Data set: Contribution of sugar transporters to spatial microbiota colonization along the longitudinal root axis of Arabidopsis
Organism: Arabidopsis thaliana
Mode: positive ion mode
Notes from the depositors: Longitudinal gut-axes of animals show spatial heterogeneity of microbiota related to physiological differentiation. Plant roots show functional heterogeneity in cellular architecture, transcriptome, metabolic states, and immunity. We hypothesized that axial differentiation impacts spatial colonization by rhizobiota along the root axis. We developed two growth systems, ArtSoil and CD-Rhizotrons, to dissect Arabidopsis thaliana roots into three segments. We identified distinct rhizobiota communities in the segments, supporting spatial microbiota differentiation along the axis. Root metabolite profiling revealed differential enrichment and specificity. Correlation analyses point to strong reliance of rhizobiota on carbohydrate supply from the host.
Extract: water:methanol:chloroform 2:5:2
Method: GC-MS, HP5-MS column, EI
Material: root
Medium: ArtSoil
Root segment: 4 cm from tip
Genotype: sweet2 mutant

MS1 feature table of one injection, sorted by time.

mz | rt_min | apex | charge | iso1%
207.0 | 11.63 | 1.4e4 | 1 | 18
295.1 | 11.63 | 9.6e3 | 1 | 31
355.1 | 11.63 | 7.3e3 | 1 | 28
341.0 | 11.63 | 6.8e3 | 1 | 29
325.0 | 11.63 | 2.3e3 | - | -
281.0 | 11.63 | 4.7e3 | - | -
267.0 | 11.63 | 3.2e3 | - | -
117.0 | 11.63 | 4.5e3 | - | -
219.1 | 11.64 | 5.0e3 | - | -
83.0 | 11.66 | 3.3e3 | - | -
130.1 | 11.69 | 1.1e4 | - | -
115.0 | 11.69 | 4.3e3 | - | -
362.2 | 11.69 | 3.8e3 | - | -
232.0 | 11.69 | 3.2e3 | - | -
220.0 | 11.69 | 3.1e3 | - | -
305.1 | 11.69 | 2.2e3 | 1 | 30
292.1 | 11.69 | 5.6e3 | 1 | 32
205.1 | 11.70 | 3.4e3 | - | -
204.0 | 11.70 | 4.7e3 | - | -
383.2 | 11.73 | 4.1e3 | 1 | 31
83.0 | 11.73 | 2.7e3 | - | -
169.0 | 11.74 | 3.2e3 | - | -
156.0 | 11.75 | 2.6e3 | - | -
129.0 | 11.76 | 4.3e3 | - | -
247.1 | 11.76 | 2.7e3 | - | -
198.0 | 11.76 | 3.2e3 | - | -
110.0 | 11.79 | 4.4e3 | - | -
363.1 | 11.79 | 1.9e4 | 1 | 23
70.1 | 11.79 | 4.4e3 | - | -
224.0 | 11.79 | 3.5e3 | - | -
115.0 | 11.80 | 5.3e3 | - | -
100.0 | 11.80 | 3.9e3 | - | -
315.0 | 11.80 | 3.3e3 | 1 | 28
299.1 | 11.80 | 1.2e4 | 1 | 27
91.0 | 11.80 | 8.1e3 | - | -
132.1 | 11.80 | 5.9e3 | - | -
116.1 | 11.80 | 4.5e3 | - | -
118.0 | 11.80 | 2.9e3 | - | -
133.1 | 11.80 | 1.5e4 | - | -
105.0 | 11.80 | 5.2e3 | - | -
